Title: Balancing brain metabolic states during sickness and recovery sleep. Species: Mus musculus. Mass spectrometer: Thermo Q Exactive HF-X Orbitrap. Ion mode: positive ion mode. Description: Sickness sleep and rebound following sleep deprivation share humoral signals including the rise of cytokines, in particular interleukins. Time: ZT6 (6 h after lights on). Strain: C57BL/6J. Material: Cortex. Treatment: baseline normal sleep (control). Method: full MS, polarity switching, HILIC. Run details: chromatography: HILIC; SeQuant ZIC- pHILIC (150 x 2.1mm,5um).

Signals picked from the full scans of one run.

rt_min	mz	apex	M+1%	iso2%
0.08	85.0760	5.1e5	-	-
0.15	124.0967	1.9e6	-	-
0.15	98.0712	1.4e6	-	-
0.15	140.0818	5.3e5	-	-
0.15	84.0556	5.0e5	-	-
0.15	73.0759	4.3e5	-	-
0.15	110.0712	3.3e5	-	-
0.15	87.0553	2.9e5	-	-
0.15	126.0661	2.6e5	-	-
0.23	114.0661	2.8e6	-	-
0.23	85.0759	1.2e6	-	-
0.23	112.0868	9.3e5	-	-
0.23	110.0712	7.2e5	-	-
0.23	122.0711	4.9e5	-	-
0.23	97.0759	4.5e5	-	-
0.23	136.0869	3.2e5	-	-
0.23	103.0865	3.1e5	-	-
0.27	239.1387	4.9e6	-	-
0.29	118.0861	3.4e6	-	-
0.36	124.0969	1.5e6	-	-
0.42	98.0712	6.8e5	-	-
0.55	171.1127	4.9e6	-	-
0.59	130.0498	1.1e6	-	-
0.59	85.0759	3.9e5	-	-
0.73	98.0712	1.9e6	-	-
0.73	112.0868	1.3e6	-	-
0.73	110.0712	9.9e5	-	-
0.73	122.0712	7.2e5	-	-
0.73	97.0760	7.2e5	-	-
0.73	140.0817	6.6e5	-	-
0.73	103.0865	5.2e5	-	-
0.73	136.0868	4.9e5	-	-
0.73	84.0556	4.7e5	-	-
0.73	137.0821	4.0e5	-	-
0.73	163.0978	3.7e5	-	-
0.73	125.0820	3.7e5	-	-
0.73	149.0821	3.4e5	-	-
0.73	128.0817	3.1e5	-	-
0.73	152.0817	2.7e5	-	-
0.73	126.0661	2.7e5	-	-
0.73	138.0661	2.7e5	-	-
0.78	85.0759	1.4e6	-	-
0.88	212.0889	3.1e5	-	-
0.92	124.0969	1.6e6	-	-
0.99	239.1387	4.9e6	-	-
0.99	190.1072	2.0e6	-	-
1.07	124.0969	1.5e6	-	-
1.11	85.0760	1.8e6	-	-
1.11	98.0712	1.7e6	-	-
1.11	112.0869	1.3e6	-	-
1.11	110.0712	1.2e6	-	-
1.11	122.0712	9.4e5	-	-
1.11	97.0760	7.9e5	-	-
1.11	84.0556	7.2e5	-	-
1.11	140.0818	6.9e5	-	-
1.11	99.0553	5.9e5	-	-
1.11	136.0869	5.7e5	-	-
1.11	113.0709	5.5e5	-	-
1.11	103.0866	4.8e5	-	-
1.11	109.0760	4.8e5	-	-
1.11	137.0821	4.6e5	-	-
1.11	125.0821	4.4e5	-	-
1.11	95.0603	3.6e5	-	-
1.11	138.0662	3.0e5	-	-
1.11	126.0662	2.7e5	-	-
1.13	73.0760	2.7e5	-	-
1.16	194.0845	5.2e6	-	-
1.16	212.0707	2.7e5	-	-
1.18	212.0988	5.6e5	-	-
1.18	212.1010	3.2e5	-	-
1.22	239.1388	4.7e6	-	-
1.22	475.2967	2.6e6	29	-
1.22	884.5428	1.7e6	66	21
1.22	577.5184	1.6e6	43	-
1.22	361.2732	1.2e6	21	-
1.22	492.3233	1.1e6	34	-
1.22	671.3101	8.9e5	29	-
1.22	766.5583	5.0e5	38	-
1.22	419.2340	4.8e5	-	-
1.22	384.5815	4.6e5	-	-
1.22	860.5421	4.3e5	-	-
1.22	688.4985	4.3e5	-	-
1.22	212.0896	3.4e5	-	-
1.22	654.4120	3.0e5	-	-
1.22	653.2995	2.9e5	-	-
1.22	867.5162	2.9e5	49	-
1.22	674.4829	2.7e5	-	-
1.24	672.3412	5.0e5	39	-
1.24	140.0818	4.3e5	-	-
1.24	655.3153	3.9e5	45	-
1.24	263.0078	3.3e5	-	-
1.24	350.2063	3.1e5	-	-
1.24	816.5742	3.1e5	47	-
1.26	603.5340	4.5e5	-	-
1.26	808.5114	3.2e5	44	-
1.26	612.3652	2.8e5	-	-
1.28	627.5341	4.3e6	43	9
1.28	599.5028	2.0e6	41	-
1.28	625.5184	1.9e6	38	-
1.28	515.2892	1.8e6	21	-
1.28	788.5426	1.7e6	50	-
1.28	790.5586	1.4e6	46	-
1.28	904.5899	1.3e6	53	18
1.28	651.5338	1.0e6	49	-
1.28	812.5428	9.6e5	50	30
1.28	551.3336	9.2e5	33	-
1.28	834.5271	8.9e5	46	-
1.28	880.5115	6.5e5	52	-
1.28	762.5269	6.1e5	53	-
1.28	902.5742	5.5e5	63	-
1.28	840.5739	5.2e5	63	-
1.28	887.5641	5.0e5	61	-
1.28	684.4227	4.7e5	-	-
1.28	876.5585	4.6e5	52	-
1.28	656.3914	4.4e5	-	-
1.28	92.9476	4.4e5	-	-
1.28	434.7797	4.3e5	61	-
1.28	352.2972	3.8e5	-	-
1.28	672.3862	3.5e5	-	-
1.28	518.4046	3.3e5	-	-
1.28	668.4277	3.3e5	-	-
1.28	810.5274	3.0e5	-	-
1.28	483.3672	2.9e5	-	-
1.28	680.4279	2.8e5	-	-
1.28	859.5308	2.8e5	-	-
1.28	605.5501	2.7e5	-	-
1.30	532.3392	2.6e6	30	-
1.30	504.3078	2.6e6	27	-
1.30	520.3028	1.9e6	28	-
1.30	530.3234	1.8e6	33	13
1.30	604.3599	1.4e6	30	-
1.30	546.3184	1.4e6	30	-
1.30	644.3915	1.2e6	36	-
1.30	347.1696	1.1e6	-	-
1.30	588.3651	1.0e6	44	-
1.30	618.3758	8.3e5	35	-
1.30	616.3600	7.5e5	44	-
1.30	600.3654	7.4e5	40	-
1.30	628.3969	7.1e5	33	-
1.30	449.1483	5.8e5	-	-
1.30	346.2735	5.6e5	-	-
1.30	640.3966	5.4e5	40	-
1.30	586.3498	4.9e5	-	-
1.30	602.3813	4.6e5	-	-
1.30	606.3762	4.6e5	-	-
1.30	585.3736	4.4e5	-	-
1.30	322.2735	4.4e5	-	-
1.30	614.3810	4.0e5	-	-
1.30	642.3759	4.0e5	-	-
1.30	466.1749	3.7e5	-	-
1.30	626.3809	3.7e5	-	-
1.30	660.3866	3.7e5	-	-
1.30	340.2923	3.6e5	-	-
1.30	554.3069	3.5e5	-	-
1.30	602.3445	3.2e5	-	-
1.30	728.4123	3.1e5	-	-
1.30	630.3758	3.1e5	-	-
1.30	590.3439	3.1e5	-	-
1.30	616.3963	2.7e5	-	-
1.30	632.3552	2.7e5	-	-
1.30	676.3808	2.7e5	-	-
1.30	469.3284	2.6e5	-	-
1.31	562.3496	2.8e6	29	-
1.31	293.1905	1.7e6	28	-
1.31	546.3548	1.3e6	32	-
1.31	560.3340	1.1e6	33	-
1.31	544.3392	9.3e5	38	-
1.31	590.3809	7.7e5	-	-
1.31	303.2314	6.3e5	-	-
1.31	518.3234	6.1e5	-	-
1.31	572.3703	6.0e5	-	-
1.31	319.2262	5.9e5	-	-
1.31	416.2272	5.6e5	-	-
1.31	534.3184	4.9e5	-	-
1.31	574.3496	4.9e5	-	-
1.31	297.2420	4.9e5	-	-
1.31	295.1900	4.9e5	-	-
1.31	566.3446	3.8e5	-	-
1.31	576.3660	3.4e5	-	-
1.31	578.3446	3.2e5	-	-
1.31	305.2471	3.1e5	-	-
1.31	264.0628	2.6e5	-	-
1.33	107.0487	1.5e6	-	-
1.33	574.3865	5.7e5	-	-
1.33	299.1613	4.6e5	-	-
1.33	271.2264	3.7e5	-	-
1.33	646.1928	3.5e5	-	-
1.33	688.3814	3.2e5	-	-
1.33	592.3597	3.1e5	-	-
1.35	752.5585	5.5e6	48	-
1.35	766.5378	4.9e6	49	-
1.35	724.5265	4.8e6	42	-
1.35	790.5371	4.2e6	56	-
1.35	728.5575	3.4e6	44	-
1.35	740.5215	3.2e6	41	-
1.35	702.5421	1.7e6	41	-
1.35	610.3343	1.6e6	-	-
1.35	780.5890	1.0e6	-	-
1.35	742.5384	6.1e5	-	-
1.35	762.5053	5.4e5	-	-
1.35	840.5534	5.2e5	-	-
1.35	624.5055	4.0e5	-	-
1.37	663.4527	4.7e6	42	-
1.37	79.4959	3.1e6	-	-
1.37	178.6173	2.7e6	-	-
1.37	259.1688	2.6e6	-	-
1.37	744.5530	2.5e6	41	-
1.37	70.8108	2.0e6	-	-
1.37	712.4523	1.6e6	44	-
1.37	72.7026	1.5e6	-	-
1.37	698.4983	1.4e6	43	-
1.37	339.2889	1.3e6	-	-
1.37	718.5363	1.1e6	-	-
1.37	219.1739	1.0e6	-	-
1.37	680.4794	1.0e6	55	-
1.37	678.3313	9.9e5	-	-
1.37	70.9216	9.1e5	-	-
1.37	796.5840	8.6e5	-	-
1.37	79.6066	8.5e5	-	-
1.37	159.3262	7.8e5	-	-
1.37	740.3673	7.6e5	-	-
1.37	726.5422	6.8e5	-	-
1.37	628.1944	6.7e5	-	-
1.37	674.4013	6.0e5	-	-
1.37	163.5828	5.8e5	-	-
1.37	580.3604	4.9e5	-	-
1.39	79.4952	5.2e6	-	-
1.39	621.3097	4.5e6	29	-
1.39	107.0490	3.8e6	-	-
1.39	178.6148	3.4e6	-	-
1.39	363.1907	3.1e6	22	-
1.39	531.2735	3.0e6	43	-
1.39	70.8101	2.9e6	-	-
1.39	72.7019	2.5e6	-	-
1.39	581.2420	2.0e6	39	-
1.39	657.3739	1.9e6	43	-
1.39	391.2836	1.9e6	-	-
1.39	638.3354	1.7e6	40	-
1.39	178.8656	1.6e6	-	-
1.39	258.1154	1.5e6	-	-
1.39	597.5559	1.4e6	-	-
1.39	141.0657	1.3e6	-	-
1.39	601.3113	1.3e6	-	-
1.39	746.4573	1.3e6	53	-
1.39	468.4404	1.3e6	-	-
1.39	455.1805	1.3e6	-	-
1.39	178.8681	1.2e6	-	-
1.39	548.3002	1.2e6	-	-
1.39	159.3242	1.1e6	-	-
1.39	205.1220	1.0e6	-	-
1.39	163.5807	7.1e5	-	-
1.39	355.0695	7.1e5	-	-
1.39	525.1795	6.8e5	-	-
1.39	641.3783	6.4e5	-	-
1.39	72.8134	5.8e5	-	-
1.39	286.2007	5.7e5	-	-
1.39	246.1155	5.5e5	-	-
1.39	610.1834	5.2e5	-	-
1.39	118.2973	4.5e5	-	-
1.41	920.5915	3.4e6	63	-
1.41	742.6355	2.6e6	42	-
1.41	403.2321	2.0e6	-	-
1.41	440.4092	1.7e6	32	-
1.41	371.1008	1.7e6	-	-
1.41	297.0819	1.1e6	-	-
1.41	713.4369	4.4e5	-	-
1.43	267.2678	3.8e6	-	-
1.43	223.0634	1.8e6	-	-
1.43	379.2838	1.8e6	-	-
1.43	490.4011	1.5e6	-	-
1.43	532.3837	1.5e6	-	-
1.43	488.3574	1.5e6	-	-
1.43	774.6003	9.0e5	-	-
1.43	814.6306	8.8e5	-	-
1.43	838.6306	7.6e5	-	-
1.44	746.6049	2.2e6	68	-
1.44	399.2501	2.2e6	-	-
1.44	620.4358	2.0e6	40	-
1.44	854.5673	1.6e6	-	-
1.44	86.9505	1.5e6	-	-
1.44	708.4880	9.6e5	-	-
1.44	86.9513	9.4e5	-	-
1.44	340.3568	8.0e5	-	-
1.44	314.2767	7.7e5	-	-
1.44	760.4140	6.5e5	-	-
1.44	90.0651	5.6e5	-	-
1.46	284.3311	4.9e6	-	-
1.46	312.3257	3.5e6	-	-
1.46	84.5086	3.0e6	-	-
1.46	345.2743	2.6e6	29	-
1.46	84.6192	2.1e6	-	-
1.46	133.0644	2.0e6	-	-
1.46	373.2944	2.0e6	-	-
1.46	576.4101	1.8e6	-	-
1.46	300.1983	1.4e6	-	-
1.46	204.1052	1.4e6	-	-
1.46	84.6201	1.2e6	-	-
1.46	453.2589	9.4e5	-	-
1.46	804.5524	9.0e5	-	-
1.46	89.6171	8.6e5	-	-
1.46	570.2819	7.5e5	-	-
1.46	420.2525	6.7e5	-	-
1.46	190.3971	6.3e5	-	-
1.46	402.3379	5.5e5	-	-
1.48	84.5078	5.2e6	-	-
1.48	170.1174	3.0e6	-	-
1.48	281.2473	2.8e6	-	-
1.48	381.2970	2.8e6	-	-
1.48	432.2550	2.0e6	-	-
1.48	263.2367	1.8e6	-	-
1.48	746.5682	1.5e6	-	-
1.48	263.1275	1.4e6	-	-
1.48	98.9841	1.4e6	-	-
1.48	253.2524	1.3e6	-	-
1.48	432.3083	1.3e6	-	-
1.48	173.1324	1.3e6	-	-
1.48	190.1465	1.3e6	-	-
1.48	327.3276	1.2e6	-	-
1.48	707.5404	9.8e5	-	-
1.48	163.1481	9.6e5	-	-
1.48	444.3311	8.9e5	-	-
1.48	190.3948	7.6e5	-	-
1.48	195.6404	7.5e5	-	-
1.48	87.0620	6.7e5	-	-
1.50	377.3449	3.7e6	-	-
1.50	397.2005	3.5e6	33	-
1.50	199.0365	3.0e6	-	-
1.50	108.0577	2.6e6	-	-
1.50	381.2015	2.6e6	-	-
1.50	153.0909	2.3e6	-	-
1.50	780.5524	2.1e6	60	-
1.50	209.1535	2.0e6	-	-
1.50	387.1927	2.0e6	-	-
1.50	285.3068	1.8e6	-	-
1.50	357.2995	1.7e6	-	-
1.50	265.2523	1.7e6	-	-
1.50	190.1438	1.6e6	-	-
1.50	142.1226	1.5e6	-	-
1.50	432.1638	1.3e6	-	-
1.50	643.6060	1.2e6	-	-
1.50	129.0545	1.0e6	-	-
1.50	485.3577	9.9e5	-	-
1.50	133.1011	9.5e5	-	-
1.50	613.5506	8.1e5	-	-
1.50	756.5530	8.0e5	-	-
1.50	132.0807	7.3e5	-	-
1.50	766.5729	6.0e5	-	-
1.50	81.6172	5.1e5	-	-
1.52	103.8022	4.6e6	-	-
1.52	270.2788	4.5e6	21	-
1.52	109.1011	4.1e6	-	-
1.52	295.1173	3.6e6	-	-
1.52	71.3231	2.7e6	-	-
1.52	299.2578	1.8e6	-	-
1.52	518.2742	1.3e6	-	-
1.52	111.0804	1.2e6	-	-
1.52	566.5695	1.2e6	-	-
1.52	285.6934	1.2e6	-	-
1.52	104.0530	1.1e6	-	-
1.52	163.0752	1.1e6	-	-
1.52	282.9059	1.1e6	-	-
1.52	208.1694	8.3e5	-	-
1.52	141.8953	8.0e5	-	-
1.52	440.2109	7.9e5	-	-
1.52	85.1262	7.0e5	-	-
1.52	170.1538	6.6e5	-	-
1.54	236.1127	3.6e6	-	-
1.54	300.2894	3.4e6	-	-
1.54	118.0650	3.2e6	-	-
1.54	133.0647	3.0e6	-	-
1.54	441.2074	2.8e6	38	-
1.54	270.2426	2.6e6	-	-
1.54	390.3207	2.6e6	-	-
1.54	846.4411	2.3e6	53	-
1.54	108.0589	2.3e6	-	-
1.54	71.3237	2.1e6	-	-
1.54	316.2116	2.1e6	-	-
1.54	706.5374	2.1e6	-	-
1.54	285.2873	1.8e6	-	-
1.54	104.0520	1.5e6	-	-
1.54	404.2063	1.5e6	-	-
1.54	435.2471	1.5e6	-	-
1.54	149.0597	1.4e6	-	-
1.54	81.0698	1.3e6	-	-
1.54	243.6843	1.2e6	-	-
1.54	159.0651	1.2e6	-	-
1.54	520.2749	1.1e6	-	-
1.54	191.1429	1.1e6	-	-
1.54	226.2164	9.5e5	-	-
1.54	147.0651	8.8e5	-	-
1.54	108.3087	8.1e5	-	-
1.54	297.2618	7.8e5	-	-
1.54	173.0960	7.7e5	-	-
1.54	137.1325	7.7e5	-	-
1.54	72.0438	7.5e5	-	-
1.54	101.0709	6.0e5	-	-
1.56	95.0855	3.2e6	-	-
1.56	313.2734	3.0e6	-	-
1.56	331.2838	2.7e6	-	-
1.56	117.0698	2.4e6	-	-
